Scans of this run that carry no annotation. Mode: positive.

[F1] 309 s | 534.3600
m/z 137.073/41 | 138.073/2 | 248.102/3 | 249.090/2 | 266.108/2 | 290.117/3 | 308.130/8 | 392.287/4 | 420.280/5 | 534.362/100.

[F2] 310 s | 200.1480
m/z 103.059/37 | 105.072/100 | 106.079/10 | 108.085/32 | 115.962/5 | 128.063/16 | 145.068/6 | 148.116/5 | 155.086/7 | 200.147/6.

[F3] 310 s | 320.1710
m/z 91.058/17 | 103.058/31 | 156.085/23 | 157.092/17 | 170.100/100 | 171.107/75 | 172.115/29 | 182.100/9 | 184.115/11 | 228.106/9.

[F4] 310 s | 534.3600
m/z 137.072/52 | 169.102/2 | 308.130/12 | 309.126/3 | 373.145/5 | 392.279/5 | 420.285/7 | 474.809/3 | 517.358/3 | 534.358/100.

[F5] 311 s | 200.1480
m/z 72.943/6 | 77.043/33 | 79.059/21 | 94.072/6 | 103.057/28 | 105.074/100 | 106.078/9 | 108.083/28 | 109.092/7 | 184.119/6.

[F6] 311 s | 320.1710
m/z 91.058/16 | 103.058/19 | 156.084/25 | 157.092/18 | 170.100/100 | 171.108/81 | 172.115/23 | 184.117/23 | 228.108/9 | 274.168/8.

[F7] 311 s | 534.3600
m/z 137.073/37 | 138.074/2 | 195.127/2 | 284.213/4 | 308.125/13 | 309.139/4 | 394.272/3 | 420.279/5 | 421.290/3 | 534.360/100.

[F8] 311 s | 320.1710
m/z 156.085/26 | 157.092/18 | 168.084/9 | 170.100/100 | 171.107/65 | 172.115/20 | 182.102/9 | 183.109/6 | 184.115/20 | 228.107/11.

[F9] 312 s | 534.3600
m/z 91.073/2 | 137.072/41 | 138.074/4 | 142.082/3 | 153.015/2 | 193.200/4 | 308.126/15 | 392.286/5 | 474.844/3 | 534.361/100.

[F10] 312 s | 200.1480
m/z 77.042/20 | 78.987/6 | 79.060/18 | 103.055/17 | 105.073/100 | 106.075/7 | 108.081/18 | 119.097/8 | 123.080/9 | 145.074/7.

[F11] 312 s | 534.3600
m/z 116.073/3 | 137.073/44 | 248.109/6 | 304.147/3 | 308.129/13 | 309.121/4 | 392.294/6 | 420.288/3 | 421.277/5 | 534.360/100.

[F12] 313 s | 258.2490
m/z 72.046/100 | 95.087/10 | 148.939/12 | 196.116/9 | 200.929/11 | 212.243/40 | 213.247/12 | 230.255/27 | 243.105/9 | 258.252/9.

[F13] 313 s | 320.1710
m/z 91.057/13 | 103.058/20 | 156.086/29 | 157.092/16 | 170.100/100 | 171.108/75 | 172.115/22 | 182.101/10 | 184.115/17 | 228.109/10.

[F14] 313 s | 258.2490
m/z 58.075/21 | 71.089/21 | 72.048/79 | 107.051/18 | 174.136/14 | 212.246/38 | 230.251/100 | 231.255/27 | 240.238/26 | 243.110/32.

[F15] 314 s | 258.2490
m/z 93.037/7 | 138.948/11 | 173.126/16 | 185.127/8 | 200.930/16 | 212.241/66 | 230.255/100 | 231.253/20 | 240.238/31 | 242.244/10.

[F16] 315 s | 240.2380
m/z 77.043/13 | 79.059/12 | 103.057/36 | 104.069/4 | 105.074/100 | 106.077/13 | 108.086/15 | 126.005/10 | 140.022/14 | 200.147/6.

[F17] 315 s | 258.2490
m/z 69.074/16 | 71.091/20 | 72.047/74 | 90.059/16 | 125.074/9 | 212.241/60 | 230.253/100 | 231.258/24 | 239.843/13 | 240.240/30.

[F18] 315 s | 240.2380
m/z 72.048/7 | 77.042/18 | 79.058/17 | 103.058/44 | 105.074/100 | 106.076/5 | 108.084/12 | 127.008/7 | 129.075/5 | 200.150/10.

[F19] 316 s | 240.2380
m/z 77.041/38 | 79.055/23 | 103.055/12 | 105.073/100 | 126.001/34 | 140.019/25 | 142.020/9 | 195.131/12 | 200.147/9 | 211.154/10.

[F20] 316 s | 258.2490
m/z 62.063/7 | 71.086/12 | 72.046/100 | 85.103/8 | 103.061/8 | 147.100/7 | 212.240/25 | 230.256/52 | 240.237/28 | 241.238/7.

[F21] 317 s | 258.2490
m/z 118.927/10 | 133.086/15 | 180.927/12 | 182.924/15 | 203.038/10 | 212.244/49 | 213.244/13 | 230.254/100 | 240.238/40 | 254.177/13.

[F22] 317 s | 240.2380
m/z 77.043/36 | 83.090/21 | 103.059/37 | 105.073/100 | 126.002/69 | 127.008/38 | 140.019/25 | 152.073/18 | 200.148/18 | 210.100/25.

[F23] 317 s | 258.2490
m/z 71.088/37 | 72.048/100 | 105.073/17 | 120.087/13 | 174.154/12 | 212.241/69 | 213.244/25 | 230.247/89 | 230.260/25 | 240.236/38.

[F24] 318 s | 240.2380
m/z 93.072/12 | 98.010/10 | 103.057/36 | 105.074/100 | 108.081/10 | 126.004/31 | 128.021/12 | 129.073/11 | 140.021/42 | 168.049/25.

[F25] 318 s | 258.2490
m/z 144.089/13 | 146.092/13 | 158.095/16 | 171.127/13 | 202.082/21 | 212.241/61 | 230.251/100 | 230.287/16 | 240.238/74 | 241.234/12.

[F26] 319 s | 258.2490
m/z 71.090/47 | 72.048/100 | 85.103/32 | 148.134/14 | 212.244/62 | 213.246/15 | 230.254/74 | 230.270/24 | 231.259/23 | 240.234/42.

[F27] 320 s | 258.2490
m/z 144.086/11 | 145.090/29 | 146.101/9 | 158.101/11 | 160.112/14 | 212.244/35 | 213.234/9 | 230.254/100 | 240.233/22 | 258.248/10.

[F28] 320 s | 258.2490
m/z 62.064/12 | 71.089/29 | 72.047/100 | 145.090/18 | 172.116/20 | 188.115/11 | 212.243/70 | 230.252/79 | 231.260/15 | 240.240/36.

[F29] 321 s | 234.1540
m/z 91.058/19 | 105.069/22 | 106.068/90 | 120.084/100 | 121.091/75 | 122.102/29 | 134.100/42 | 148.116/40 | 149.124/22 | 192.143/18.

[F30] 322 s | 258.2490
m/z 71.089/20 | 72.048/100 | 144.084/23 | 158.102/17 | 170.106/21 | 172.122/21 | 212.244/44 | 230.256/31 | 231.252/14 | 240.238/45.

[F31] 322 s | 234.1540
m/z 106.069/51 | 107.074/23 | 120.084/64 | 121.090/100 | 122.099/45 | 134.101/65 | 136.118/20 | 148.117/47 | 149.123/27 | 192.145/37.

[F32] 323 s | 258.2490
m/z 72.048/100 | 106.073/22 | 130.069/22 | 144.082/44 | 160.117/51 | 212.241/57 | 230.254/98 | 231.258/29 | 240.240/28 | 241.242/26.

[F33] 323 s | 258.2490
m/z 71.089/47 | 72.047/74 | 85.104/22 | 145.087/32 | 160.120/36 | 161.141/27 | 212.244/75 | 230.251/100 | 231.259/29 | 240.237/53.

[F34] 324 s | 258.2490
m/z 71.090/18 | 72.048/100 | 85.103/17 | 160.122/19 | 171.104/20 | 172.112/19 | 184.117/14 | 212.242/82 | 230.254/98 | 240.240/42.

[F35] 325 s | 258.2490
m/z 72.048/44 | 73.053/12 | 85.106/40 | 96.091/24 | 160.115/13 | 212.242/100 | 217.070/18 | 230.252/74 | 231.253/18 | 240.237/50.

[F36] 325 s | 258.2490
m/z 71.087/15 | 72.047/100 | 85.104/23 | 131.078/22 | 138.947/14 | 160.116/24 | 212.241/46 | 213.247/11 | 230.255/62 | 240.237/46.

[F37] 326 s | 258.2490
m/z 57.073/27 | 72.048/65 | 85.107/20 | 91.058/34 | 118.920/25 | 143.071/33 | 212.243/87 | 230.253/100 | 231.252/18 | 240.237/35.

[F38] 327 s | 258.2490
m/z 57.074/10 | 71.089/19 | 72.047/90 | 145.098/9 | 183.106/12 | 186.227/13 | 209.126/20 | 212.240/34 | 230.253/100 | 240.238/52.

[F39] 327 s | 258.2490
m/z 62.062/20 | 71.089/22 | 72.047/100 | 73.053/13 | 147.125/30 | 212.241/79 | 230.252/94 | 231.252/14 | 240.239/70 | 241.251/36.

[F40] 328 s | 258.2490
m/z 71.089/16 | 72.046/53 | 86.063/10 | 118.925/9 | 179.883/11 | 212.243/17 | 230.255/100 | 231.263/15 | 240.240/21 | 241.241/9.

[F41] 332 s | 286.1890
m/z 128.066/5 | 156.085/31 | 157.090/16 | 169.093/4 | 170.101/100 | 171.107/69 | 172.115/13 | 184.117/23 | 196.120/4 | 198.132/5.

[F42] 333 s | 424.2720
m/z 132.076/15 | 168.968/21 | 182.109/14 | 188.102/16 | 208.991/16 | 209.997/30 | 223.003/47 | 251.038/38 | 307.102/100 | 324.333/19.

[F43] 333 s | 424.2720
m/z 168.962/16 | 200.123/19 | 208.988/39 | 209.992/56 | 211.005/36 | 223.007/46 | 237.017/40 | 251.037/36 | 307.099/100 | 308.105/16.

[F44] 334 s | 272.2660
m/z 86.065/9 | 87.046/11 | 212.243/26 | 213.244/5 | 230.253/100 | 231.258/17 | 254.251/8.

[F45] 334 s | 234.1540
m/z 105.067/27 | 116.064/20 | 120.086/100 | 121.092/64 | 134.100/97 | 148.114/74 | 149.124/53 | 150.130/38 | 179.110/52 | 192.144/22.

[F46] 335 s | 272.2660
m/z 71.090/5 | 87.047/11 | 212.240/29 | 213.251/4 | 230.254/100 | 231.255/9 | 254.255/6.

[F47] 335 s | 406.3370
m/z 95.089/35 | 121.087/100 | 125.080/31 | 186.134/31 | 192.140/71 | 211.120/32 | 270.167/32 | 275.080/31 | 279.183/25 | 379.061/35.

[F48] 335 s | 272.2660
m/z 86.063/4 | 87.048/10 | 134.095/6 | 212.243/37 | 230.253/100 | 231.257/12 | 254.256/5.

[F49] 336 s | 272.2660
m/z 86.061/6 | 87.047/7 | 212.242/33 | 230.254/100 | 231.259/12.

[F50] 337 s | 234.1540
m/z 106.067/43 | 119.080/35 | 120.085/96 | 121.088/67 | 132.903/42 | 134.101/100 | 148.117/67 | 149.125/86 | 159.109/23 | 192.141/42.

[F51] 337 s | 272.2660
m/z 71.090/4 | 86.066/9 | 87.047/10 | 212.241/36 | 213.243/6 | 230.254/100 | 231.257/16 | 254.255/7.

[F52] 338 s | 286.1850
m/z 155.087/5 | 156.085/31 | 157.092/16 | 170.101/100 | 171.108/62 | 172.117/17 | 182.100/5 | 184.116/18 | 198.128/4 | 240.180/4.

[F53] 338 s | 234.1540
m/z 106.067/46 | 120.085/75 | 121.092/71 | 122.097/49 | 134.100/100 | 134.900/24 | 148.118/51 | 149.126/55 | 162.095/25 | 192.139/29.

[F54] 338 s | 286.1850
m/z 156.085/30 | 157.092/23 | 170.100/100 | 171.108/71 | 172.115/25 | 180.921/5 | 184.117/24 | 196.116/9 | 240.183/6.

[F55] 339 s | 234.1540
m/z 106.070/25 | 107.078/21 | 120.085/54 | 121.093/47 | 122.102/12 | 134.100/100 | 148.115/30 | 149.123/64 | 159.109/19 | 192.142/31.

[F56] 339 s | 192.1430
m/z 77.042/14 | 106.070/41 | 107.054/25 | 107.075/16 | 120.084/84 | 121.091/32 | 122.099/22 | 134.100/100 | 135.104/12 | 148.117/30.

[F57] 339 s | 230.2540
m/z 78.036/25 | 120.085/43 | 121.093/55 | 122.100/26 | 134.102/100 | 148.115/59 | 149.120/24 | 155.077/23 | 192.138/65 | 202.091/28.

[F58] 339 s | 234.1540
m/z 106.069/50 | 120.087/59 | 120.955/21 | 121.091/100 | 122.099/20 | 134.100/97 | 148.117/72 | 149.121/53 | 159.112/25 | 192.146/34.

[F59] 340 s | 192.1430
m/z 105.075/9 | 106.070/34 | 107.052/12 | 119.075/11 | 120.084/72 | 121.091/26 | 122.099/9 | 134.099/100 | 148.116/23 | 159.105/13.

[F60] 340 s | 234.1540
m/z 106.066/40 | 107.075/22 | 118.069/29 | 120.082/100 | 121.091/61 | 122.099/28 | 134.101/98 | 148.117/80 | 149.124/49 | 192.145/33.

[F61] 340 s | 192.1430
m/z 94.066/16 | 107.053/15 | 107.077/14 | 118.070/16 | 119.078/12 | 120.085/46 | 121.090/24 | 134.101/100 | 148.117/14 | 153.063/11.

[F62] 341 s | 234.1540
m/z 120.086/40 | 121.096/24 | 122.096/28 | 131.089/12 | 134.102/100 | 135.102/15 | 148.118/36 | 149.127/42 | 159.109/16 | 192.142/27.

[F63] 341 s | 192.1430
m/z 91.057/29 | 106.070/67 | 107.051/17 | 107.076/32 | 107.089/15 | 120.084/81 | 121.092/20 | 132.086/23 | 134.102/100 | 148.119/24.

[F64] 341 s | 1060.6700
m/z 594.357/2 | 707.439/6 | 708.439/2 | 744.496/2 | 816.483/6 | 817.482/1 | 834.489/1 | 947.577/5 | 948.580/2 | 1060.663/100.

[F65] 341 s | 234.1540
m/z 107.078/29 | 120.084/28 | 121.091/57 | 121.106/41 | 122.098/26 | 134.098/100 | 136.907/25 | 148.116/39 | 149.907/18 | 159.103/24.

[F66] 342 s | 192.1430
m/z 92.052/14 | 105.073/12 | 106.069/42 | 107.074/15 | 120.084/89 | 121.090/36 | 134.100/100 | 135.108/11 | 158.099/14 | 165.084/12.

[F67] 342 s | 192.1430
m/z 77.043/13 | 106.069/51 | 107.052/20 | 107.075/16 | 119.076/13 | 120.083/69 | 121.095/31 | 122.095/30 | 134.101/100 | 148.116/25.

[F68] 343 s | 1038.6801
m/z 199.185/44 | 227.179/100 | 245.189/45 | 328.190/45 | 336.224/43 | 354.232/81 | 441.278/48 | 467.323/78 | 485.329/44 | 685.467/49.

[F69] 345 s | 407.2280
m/z 138.988/11 | 147.107/10 | 190.136/10 | 217.121/20 | 251.081/10 | 286.132/11 | 363.183/21 | 363.203/41 | 364.206/26 | 407.224/100.

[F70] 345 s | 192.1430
m/z 77.044/9 | 91.058/16 | 106.069/55 | 107.078/17 | 118.068/8 | 120.085/65 | 121.092/14 | 134.101/100 | 148.122/9 | 165.079/9.

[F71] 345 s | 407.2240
m/z 148.114/8 | 173.098/10 | 175.025/8 | 208.987/9 | 217.126/56 | 292.857/9 | 363.197/56 | 364.202/20 | 390.073/8 | 407.227/100.

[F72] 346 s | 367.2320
m/z 79.057/17 | 91.058/100 | 93.072/20 | 103.057/51 | 105.071/22 | 117.073/18 | 119.053/55 | 123.047/19 | 131.090/16 | 145.105/19.

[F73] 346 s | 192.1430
m/z 77.041/14 | 91.056/13 | 106.068/39 | 107.055/11 | 107.086/20 | 119.074/12 | 120.085/64 | 121.091/16 | 134.101/100 | 148.116/24.

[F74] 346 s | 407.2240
m/z 138.033/6 | 173.101/9 | 196.119/7 | 213.086/6 | 217.121/26 | 323.219/10 | 331.980/6 | 363.199/59 | 365.206/12 | 407.228/100.

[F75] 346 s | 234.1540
m/z 106.069/26 | 107.077/27 | 120.085/54 | 121.092/80 | 122.094/27 | 134.101/100 | 148.119/65 | 149.124/34 | 150.128/25 | 192.147/42.

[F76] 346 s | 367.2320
m/z 77.043/17 | 91.057/100 | 92.061/14 | 103.058/40 | 105.073/26 | 119.052/33 | 129.072/15 | 131.090/22 | 141.076/15 | 147.049/16.

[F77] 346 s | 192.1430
m/z 91.057/32 | 105.072/21 | 106.069/45 | 107.076/29 | 119.072/27 | 120.085/80 | 121.090/40 | 134.101/100 | 135.105/17 | 148.115/20.

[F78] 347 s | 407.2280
m/z 133.101/8 | 143.086/13 | 183.966/9 | 213.094/9 | 214.100/8 | 217.121/22 | 257.130/8 | 363.197/56 | 364.209/15 | 407.226/100.

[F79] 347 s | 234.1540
m/z 77.038/29 | 106.070/61 | 120.084/100 | 121.093/81 | 122.100/50 | 134.101/89 | 135.105/19 | 148.117/47 | 149.123/42 | 192.146/39.

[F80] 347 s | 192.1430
m/z 79.057/17 | 106.067/86 | 107.077/44 | 120.085/100 | 121.093/62 | 132.085/17 | 134.100/79 | 148.120/31 | 149.120/21 | 158.101/19.

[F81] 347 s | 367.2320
m/z 77.042/20 | 79.057/26 | 91.057/100 | 103.060/60 | 105.072/19 | 117.076/20 | 119.053/49 | 123.046/17 | 131.091/16 | 145.106/26.

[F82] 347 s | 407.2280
m/z 141.077/16 | 143.087/15 | 152.061/12 | 213.097/11 | 217.138/10 | 251.146/10 | 289.121/11 | 363.203/51 | 376.094/10 | 407.224/100.

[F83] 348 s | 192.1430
m/z 106.069/61 | 107.051/19 | 107.077/26 | 118.069/30 | 120.084/69 | 121.088/35 | 122.099/14 | 134.100/100 | 135.101/14 | 148.118/63.

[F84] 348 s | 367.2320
m/z 77.042/21 | 91.057/100 | 103.057/50 | 105.075/27 | 117.077/22 | 119.054/68 | 119.087/30 | 128.062/31 | 129.071/18 | 145.109/21.

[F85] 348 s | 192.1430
m/z 91.057/16 | 106.066/49 | 107.052/15 | 107.081/24 | 108.081/13 | 120.084/93 | 121.090/21 | 122.098/12 | 134.100/100 | 148.116/26.

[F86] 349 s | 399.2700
m/z 121.091/12 | 122.099/6 | 134.100/6 | 149.124/13 | 159.108/5 | 174.132/9 | 192.143/100 | 193.146/11 | 234.154/9.

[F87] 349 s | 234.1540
m/z 106.066/36 | 107.075/48 | 120.083/82 | 121.091/100 | 122.100/20 | 134.100/84 | 148.116/59 | 149.122/45 | 174.131/44 | 192.143/37.

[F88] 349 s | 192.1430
m/z 79.058/13 | 91.058/16 | 106.069/33 | 107.051/24 | 107.075/21 | 120.084/82 | 121.091/49 | 122.088/14 | 134.101/100 | 148.116/28.

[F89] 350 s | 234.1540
m/z 107.078/17 | 120.083/89 | 121.092/68 | 122.101/40 | 129.072/17 | 134.098/100 | 148.117/57 | 149.125/33 | 159.107/20 | 192.146/23.

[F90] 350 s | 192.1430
m/z 78.986/20 | 91.059/16 | 106.068/37 | 107.076/20 | 108.083/23 | 120.084/76 | 121.090/30 | 122.101/23 | 134.101/100 | 148.115/21.

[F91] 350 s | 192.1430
m/z 77.039/15 | 91.056/37 | 106.070/51 | 107.069/16 | 117.074/24 | 118.068/32 | 120.084/100 | 121.093/48 | 134.101/76 | 148.120/18.

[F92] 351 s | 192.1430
m/z 77.047/18 | 91.063/20 | 106.069/45 | 107.053/51 | 107.076/28 | 120.084/100 | 121.091/19 | 122.102/22 | 134.100/88 | 148.119/25.

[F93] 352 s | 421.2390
m/z 120.084/95 | 121.091/58 | 141.092/33 | 146.985/100 | 149.111/36 | 152.071/54 | 192.141/75 | 221.058/54 | 256.137/45 | 405.263/53.

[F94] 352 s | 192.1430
m/z 78.988/20 | 91.056/22 | 94.065/20 | 106.070/56 | 107.050/20 | 108.080/21 | 120.084/87 | 121.093/30 | 122.101/22 | 134.102/100.

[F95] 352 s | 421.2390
m/z 120.084/64 | 121.091/31 | 146.983/100 | 148.116/54 | 166.086/25 | 192.141/40 | 212.136/25 | 221.062/45 | 256.138/57 | 321.149/43.

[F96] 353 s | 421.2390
m/z 120.085/94 | 121.091/53 | 134.100/58 | 146.987/29 | 148.116/26 | 192.142/100 | 194.107/25 | 197.124/25 | 256.138/60 | 303.180/25.

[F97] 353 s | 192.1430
m/z 106.068/56 | 107.076/38 | 119.074/17 | 120.084/60 | 121.089/34 | 123.109/28 | 134.100/100 | 135.103/39 | 144.077/19 | 165.075/35.

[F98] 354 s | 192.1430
m/z 77.039/33 | 92.052/24 | 94.066/23 | 105.070/28 | 106.068/89 | 107.077/32 | 110.953/19 | 120.085/100 | 122.099/20 | 134.100/92.

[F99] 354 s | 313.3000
m/z 92.057/22 | 141.985/29 | 155.082/23 | 167.067/25 | 182.097/26 | 209.110/35 | 209.877/48 | 228.088/26 | 267.104/100 | 278.903/26.

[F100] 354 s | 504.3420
m/z 137.072/59 | 143.090/3 | 155.089/4 | 163.125/4 | 249.092/8 | 311.074/4 | 362.046/3 | 461.078/6 | 486.332/9 | 504.346/100.
